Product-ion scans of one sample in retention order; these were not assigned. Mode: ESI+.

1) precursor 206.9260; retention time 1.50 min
120.9600,11
120.9918,11
122.9665,10
131.0114,10
135.0355,10
137.0433,11
138.9587,69
146.9680,38
147.0037,22
147.9760,24
156.9732,18
164.0006,22
164.9797,100
165.9598,23
166.9580,90
168.0211,9
168.9565,14
173.0834,10
178.0856,16
181.1060,21
182.9941,27
183.9656,10
184.9709,15
190.0861,11
190.9949,36
191.0822,11
192.9703,25
194.0554,10

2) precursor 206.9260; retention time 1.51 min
116.0545,9
118.9718,23
120.0634,12
120.9542,15
120.9921,10
133.0192,11
138.9637,40
144.9560,20
146.9684,28
146.9805,17
147.0038,13
148.9460,11
156.9762,10
162.1035,12
164.9813,71
165.9600,66
166.9607,100
167.9288,9
167.9532,9
168.9740,21
174.0360,10
180.0699,11
181.0625,11
182.9902,19
188.0313,14
190.0833,46
192.9773,10
193.0841,19

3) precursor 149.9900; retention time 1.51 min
91.0006,94
106.0243,38
121.0298,59
122.0639,100
135.0270,59

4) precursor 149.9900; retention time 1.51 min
65.0330,14
70.9556,21
92.0482,13
93.0290,10
93.0722,10
105.0349,22
106.0717,19
108.0477,10
109.0425,32
111.9710,17
121.0281,100
122.0563,13
122.0656,98
123.0741,49
131.0574,10
132.0792,14
133.0013,34
133.0255,17
136.0360,11

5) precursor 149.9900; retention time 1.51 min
65.0371,43
78.0512,28
78.9941,22
79.0565,58
86.0219,19
89.9822,20
93.0364,29
94.0306,25
104.0534,26
105.0358,39
108.0413,90
108.9271,24
110.0600,24
119.0735,42
120.0497,26
121.0260,99
121.0356,21
121.1293,62
122.0508,39
123.0486,32
123.0603,29
124.0131,51
131.0073,22
133.0303,22
134.0675,100
134.1070,33
135.0724,46
136.0380,51

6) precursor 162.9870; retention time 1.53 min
64.9929,35
80.8907,56
87.0949,56
87.1044,37
97.9382,29
100.9273,30
113.0840,30
122.0589,33
124.9617,62
136.0728,44
145.0379,34
146.0631,100
148.0363,86

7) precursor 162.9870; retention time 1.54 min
83.9291,32
84.9383,21
92.0478,21
93.0714,21
107.0890,14
108.0421,36
109.1027,18
118.0667,60
119.0642,28
120.0443,50
120.0574,17
124.0375,15
134.0608,23
135.0709,16
136.0204,16
136.0779,100
136.0861,25
137.0665,13
138.0546,23
144.0242,22
145.0434,29
146.0851,21
147.0557,24
148.0393,84
148.0683,13
148.0786,39
149.0238,32
150.0552,42

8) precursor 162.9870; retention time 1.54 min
92.0505,35
94.9512,17
95.0587,18
101.0201,31
102.9984,15
108.0466,21
109.0497,17
116.0335,15
117.0459,13
118.0539,25
119.0615,48
120.0704,32
122.0632,15
122.9623,23
133.0447,21
135.0956,26
136.0786,100
137.0239,21
137.0728,21
138.0580,32
138.1020,15
144.0460,42
145.0351,34
145.0442,36
145.0814,59
146.0762,21
149.0605,23

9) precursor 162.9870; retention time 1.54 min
83.9293,7
83.9526,6
103.0113,10
106.0226,6
107.0479,9
118.0630,10
119.0581,8
120.0399,20
122.0588,44
123.0563,6
127.0190,8
129.0296,10
130.0014,19
134.0527,8
135.0688,22
136.0713,100
136.0816,73
137.0702,13
143.9221,7
145.0415,21
146.0065,6
146.0589,15
147.0542,11
148.0396,59
149.0251,10
149.0846,8

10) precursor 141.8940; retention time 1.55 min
60.9860,27
100.9529,5
100.9603,11
101.1262,9
102.0123,100
125.0263,4

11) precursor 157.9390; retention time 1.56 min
72.9901,12
78.9967,100
84.9623,13
99.0031,18
106.9936,32
116.9739,12
118.0397,14
120.0172,15
133.1039,11
142.0520,11
142.0791,13
142.8979,25
142.9074,94
143.0369,16
144.0454,20
144.0916,14

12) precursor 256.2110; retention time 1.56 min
94.0629,44
125.0256,12
130.9790,13
132.9993,81
144.0284,13
151.0547,17
153.9775,16
154.8994,100
156.1876,29
158.0359,13
162.0113,26
172.0009,13
173.0213,21
176.9236,13
195.0152,14
198.0179,17
199.0170,41
203.1033,14
211.0127,41
216.1517,15
217.0248,28
218.9048,39
222.9367,13
238.0201,35
238.0616,19
239.0806,15
241.0446,14
256.2129,14

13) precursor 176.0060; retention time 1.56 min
63.0038,10
72.9879,12
88.9836,17
96.9657,6
106.9926,58
114.0135,4
115.0367,12
116.9764,100
128.9512,8
130.0094,6
139.9787,5
147.0742,5
148.0741,6
150.0513,6
158.0022,40
158.0645,5
159.0049,14
159.0707,8
162.0107,5

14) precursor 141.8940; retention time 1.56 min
60.9872,18
100.9582,8
102.0122,100
102.0224,23
111.9855,7

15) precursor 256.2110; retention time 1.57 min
74.0595,22
79.0557,43
84.9583,22
132.9381,20
133.0031,100
145.0186,32
154.9568,52
160.9162,22
170.0453,29
173.0073,26
173.1302,21
176.9383,42
188.0285,22
188.9082,31
195.0597,63
196.9797,22
197.0103,78
198.0277,20
198.0703,38
199.1058,22
215.0269,24
217.0343,25
217.0941,26
232.1275,24
233.0274,22
237.0398,25
239.0254,23
241.0633,23

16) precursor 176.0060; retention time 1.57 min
72.9829,7
72.9891,4
78.9985,33
83.0459,8
88.9774,4
93.0692,6
93.9759,7
96.9427,4
96.9640,24
99.0048,6
106.9919,57
116.9550,6
116.9763,100
133.0092,6
133.0785,8
136.0307,5
137.9901,11
145.0774,4
147.0814,5
148.0772,8
149.0664,21
152.0748,4
158.0039,36
158.0199,13

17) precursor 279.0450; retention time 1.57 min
201.0463,100
202.0485,9

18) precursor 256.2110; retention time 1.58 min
74.0160,18
86.0974,9
133.0011,100
133.9329,9
140.0687,11
143.9527,22
174.9311,11
175.9501,11
176.9333,21
179.0374,17
182.9711,11
186.9061,14
199.0232,14
200.0255,27
203.0366,11
215.0138,11
217.9447,36
218.9833,21
220.9665,15
221.0742,18
223.0125,11
225.9775,13
230.0768,11
237.0041,11
239.0133,15
240.0494,11
241.0943,12
242.0314,9

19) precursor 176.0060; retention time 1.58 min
60.9877,4
63.0035,11
72.9858,22
78.9964,10
80.0535,12
88.9835,5
94.0748,6
96.9405,4
97.9720,14
106.9902,36
109.0554,4
116.9752,100
117.9789,8
130.0625,7
132.0482,6
133.9301,7
137.9908,7
147.0461,4
158.0048,48
161.0375,9

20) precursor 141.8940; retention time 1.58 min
60.9861,13
102.0046,16
102.0140,100
120.0247,6

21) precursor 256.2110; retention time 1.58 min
82.8758,8
124.9293,8
133.0019,100
141.0120,19
150.0874,9
157.1104,12
174.0191,10
176.9409,9
178.9203,15
181.9911,10
183.0279,51
194.0749,33
195.0270,9
195.9734,8
196.0290,10
197.0366,11
197.0691,10
198.0249,20
204.9559,10
213.0378,14
214.9420,11
214.9721,10
215.0303,13
218.9500,18
219.0410,13
220.9178,18
227.0500,15
240.0483,22

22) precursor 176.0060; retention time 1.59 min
55.0560,4
72.9879,22
78.9967,17
91.0522,5
96.9642,7
106.9925,44
111.0564,4
116.9762,100
117.0699,4
118.0620,7
122.0637,5
130.0051,14
132.0353,9
134.0719,5
136.0675,7
137.9566,7
149.0831,7
150.0547,7
158.0011,40
158.0592,21
162.0349,6

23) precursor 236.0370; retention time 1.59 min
56.0248,24
57.0029,27
94.0901,16
126.1008,19
139.9698,41
151.1871,16
155.9858,17
168.9708,28
175.9152,20
178.0847,20
179.1144,16
180.9725,15
192.1250,28
193.9259,18
194.9418,74
194.9577,100
197.0013,15
198.0487,18
199.0212,32
219.0139,22

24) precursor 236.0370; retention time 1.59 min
100.9567,8
121.1020,10
138.9526,9
147.0701,12
152.9640,16
153.0113,15
166.9615,20
169.0083,8
169.1055,16
170.0034,9
175.0824,9
176.0947,10
178.9509,8
179.1004,10
190.0488,8
192.1009,22
194.1469,18
194.9547,100
197.0041,13
197.0393,13
199.0097,10
217.0440,9
217.0839,12
218.0771,15
219.0250,15
219.1443,16
222.0314,8
222.0460,17

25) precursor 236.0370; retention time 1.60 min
110.1031,29
122.9739,8
123.0620,11
128.0327,9
149.0211,11
149.9875,11
152.9603,11
156.9685,8
164.0739,10
166.9622,26
171.0207,9
176.0751,11
176.1020,9
179.0367,9
179.1034,15
194.9512,100
194.9726,22
195.0124,19
195.0256,8
196.0316,7
196.9487,13
196.9988,9
198.0046,15
198.9898,11
208.1376,9
210.1089,7
219.0838,10
220.0939,16

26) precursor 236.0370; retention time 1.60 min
122.9420,19
124.9312,36
129.9563,40
134.0606,22
150.9781,38
152.9055,41
153.0601,28
154.0529,23
154.1076,30
157.0457,19
158.1563,25
166.9612,51
177.9276,19
179.1162,38
191.0531,35
193.9743,25
194.9514,100
194.9715,19
195.1156,32
197.0370,38
197.0788,39
198.1369,31
202.0179,20
204.0282,21
204.1070,53
218.0767,60
218.0980,26
218.9737,20

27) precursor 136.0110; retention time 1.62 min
55.9382,9
70.9562,8
93.0111,8
93.0580,11
96.9607,100
97.0780,13
98.9557,10
100.9546,7
108.0417,14
108.0618,5
118.0287,7
118.0691,12
119.0489,11
122.0279,9
122.0424,6
123.0702,6
125.0344,5

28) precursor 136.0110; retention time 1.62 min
56.9336,15
78.9555,5
91.0531,8
93.0487,6
93.0606,6
96.9618,100
98.9823,5
108.0392,9
108.0468,16
108.0759,6
110.0645,10
114.9660,28
128.9503,9
136.0088,15

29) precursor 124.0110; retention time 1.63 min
78.0386,6
96.0402,6
96.0497,7
106.0311,8
108.0438,9
108.0511,7
109.0539,100
119.9748,5

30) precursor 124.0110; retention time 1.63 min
80.0505,7
84.0473,8
94.0328,7
94.0603,15
96.0420,34
98.0462,8
106.0673,22
108.0477,7
109.0520,100

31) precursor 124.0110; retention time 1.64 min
78.0345,17
80.0482,16
96.0058,10
96.0462,17
108.0442,14
109.0515,100
110.0595,14

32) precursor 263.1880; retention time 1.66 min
105.0676,32
109.0974,53
132.0340,34
133.0077,27
134.9973,35
148.1214,48
160.9578,44
160.9710,74
161.9188,58
162.1378,29
165.9673,45
180.9682,34
183.0232,37
193.0367,44
199.0582,29
203.0469,31
204.9472,100
205.9053,90
209.0924,36
222.9666,29
223.0257,59
223.9064,50
224.9064,54
244.9805,32
245.2158,33
246.2220,46
247.0508,62
247.1043,52

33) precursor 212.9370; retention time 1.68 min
90.9010,31
90.9087,31
113.0223,39
114.9416,52
116.1058,100
128.0332,48
131.9264,52
140.0270,48
142.9059,37
150.9690,35
153.0200,53
154.0417,52
157.0156,31
167.0785,31
169.0057,44
169.0411,40
171.0213,82
172.9990,58
174.9772,49
180.0953,46
182.0088,40
184.1510,46
186.1053,49
186.1703,47
194.0826,30
196.0527,62
197.0508,31
206.9516,69

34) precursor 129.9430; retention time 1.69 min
91.0582,43
103.0576,83
105.0667,50
112.0349,70
117.0584,42
128.0670,100

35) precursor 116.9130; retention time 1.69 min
102.0166,100
115.0554,68

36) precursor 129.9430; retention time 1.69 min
72.9355,35
78.0334,37
88.9812,33
105.0617,47
105.0755,72
112.0416,100

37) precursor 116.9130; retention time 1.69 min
91.0534,12
102.0139,100

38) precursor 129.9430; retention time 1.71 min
94.0285,96
97.0270,100
103.0483,96
104.0511,82
112.0416,83

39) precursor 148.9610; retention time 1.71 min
51.9244,9
78.9967,32
86.0144,18
88.9826,64
93.0311,11
102.0180,12
108.0380,17
109.0278,10
110.0626,13
111.8989,11
121.0282,31
122.0594,28
124.0747,11
127.1532,8
130.0091,100
131.0143,10
137.8240,11

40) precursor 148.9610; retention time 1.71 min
78.9976,13
86.0187,15
88.9830,22
90.9866,4
120.0205,5
121.0221,15
121.0305,9
121.0742,5
122.0571,10
122.0653,6
130.0077,100
134.0711,4
136.0425,12

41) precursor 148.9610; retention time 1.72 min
70.9814,6
78.9958,47
86.0188,26
88.0228,7
88.9800,72
88.9908,14
89.0278,5
93.0314,26
102.0102,12
104.0530,6
108.0349,8
108.0440,30
108.1435,7
110.0117,6
120.0825,15
121.0217,6
121.0318,20
122.0306,11
122.0595,45
122.0769,9
123.0404,5
123.0687,8
124.0175,14
130.0078,100
131.0164,15
132.0807,6
134.0524,13
134.0957,7

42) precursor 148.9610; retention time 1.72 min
78.9947,100
86.0181,22
86.0671,4
86.0997,25
88.9817,38
93.0360,17
94.0401,13
104.0462,5
107.0651,4
108.0436,6
109.0119,5
109.0501,5
120.0450,5
121.0303,41
122.0257,4
122.0589,66
130.0091,90
131.0104,11
131.0527,5
131.0656,5
132.0571,7
134.0632,4
134.9295,4
146.0523,4

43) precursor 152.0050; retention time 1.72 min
70.0606,10
70.9399,24
72.9393,24
73.9347,17
83.0431,10
92.1121,24
93.0333,20
99.1082,11
106.0699,13
106.9904,17
109.0503,12
109.0685,17
110.9716,11
111.9718,26
112.9674,12
113.0207,26
113.9629,86
120.0447,54
121.0307,30
122.0553,28
123.0724,16
124.0378,31
134.0031,14
135.0309,11
136.0384,100
136.0733,45
137.0147,22

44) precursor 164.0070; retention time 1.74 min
78.0332,13
93.0778,15
101.0014,29
117.0056,14
119.0508,11
122.0603,13
135.0333,13
136.0758,100

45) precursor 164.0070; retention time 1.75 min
78.0320,7
80.0529,8
91.0554,7
95.0733,10
99.9620,9
104.9919,6
107.0323,10
119.0507,20
120.0410,24
121.0236,6
122.0199,9
122.0565,6
122.0704,6
124.9550,9
126.9576,8
135.0814,10
136.0780,100
137.0666,6
137.0765,19
138.0935,14
142.9667,12
145.0805,7
146.0627,19
148.0587,8
148.0804,7
149.0196,6
149.0850,7
150.0274,18

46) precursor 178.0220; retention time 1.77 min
63.9732,35
72.9534,40
79.9534,44
90.1061,67
95.9734,67
98.9547,47
98.9637,54
99.9377,71
109.9703,39
116.9731,35
117.9802,62
134.0603,35
136.0724,35
137.9988,96
139.9875,63
142.8710,80
150.0559,60
150.0660,37
159.0621,49
162.0770,47
164.0700,100

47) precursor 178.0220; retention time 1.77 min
55.9404,34
93.9754,40
95.9717,30
96.9584,100
98.9620,43
100.0953,36
106.0683,40
116.9768,27
122.0625,70
132.0634,69
139.0377,31
139.9587,45
141.0130,38
148.0761,68
150.0667,31
152.0608,40
153.0211,25
154.0204,26
159.0139,69
160.0697,32
162.0578,55
163.0885,44
164.0652,66
164.0732,66
165.0735,30
174.8502,36

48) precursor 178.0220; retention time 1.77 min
54.9451,25
71.9282,45
73.9921,23
84.9379,25
96.9359,28
96.9619,43
98.9633,100
99.9331,23
108.0476,27
111.9654,30
122.0551,33
122.0648,28
128.9459,31
139.9871,30
147.0700,59
149.0561,24
150.0549,47
151.0222,44
152.0726,46
160.0697,72
161.0447,23
162.0473,22
163.0848,70
164.0396,22
164.0628,37
164.0749,44
169.9793,34
178.0236,23

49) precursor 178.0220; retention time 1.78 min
93.9734,35
95.9735,44
96.9384,57
96.9617,19
98.9625,80
103.0093,20
106.0429,19
108.0016,25
108.0437,36
109.9671,49
110.0590,62
111.9673,62
116.9731,85
120.0816,44
122.0595,45
135.0902,31
136.0744,73
138.0532,47
139.0631,65
139.9886,86
140.9676,25
141.9636,20
150.0875,57
151.0923,38
162.0490,23
164.0554,100
164.0746,62
166.0787,41

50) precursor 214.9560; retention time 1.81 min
108.0470,25
109.1046,25
109.9719,31
116.0203,49
116.1059,77
121.0733,32
131.9280,26
133.9266,61
142.9056,100
153.0462,39
155.0285,53
161.0884,23
170.0383,32
171.0363,27
173.0446,69
174.0301,25
174.0401,35
174.0564,28
175.0409,39
177.9361,36
183.9332,59
196.0279,56
197.0066,38
197.0308,25
198.0375,40
198.0767,37
199.0614,68
200.0236,23

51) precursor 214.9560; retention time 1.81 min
90.9074,28
106.9936,66
115.0273,26
131.9698,25
133.9258,27
142.9072,40
148.9885,59
155.0364,29
155.0635,31
156.0676,24
160.8439,44
172.9554,25
173.0002,43
173.0109,24
173.0776,39
174.0346,46
174.0592,27
175.0079,34
175.1543,35
182.0574,29
183.0229,40
197.0029,39
197.0417,44
198.0334,79
199.0520,95
199.0673,100
201.0424,23
201.1176,22

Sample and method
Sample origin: Lecanicillium psalliotae
MS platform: Xevo TQ MS
Medium: coffee
Strain: H35
Data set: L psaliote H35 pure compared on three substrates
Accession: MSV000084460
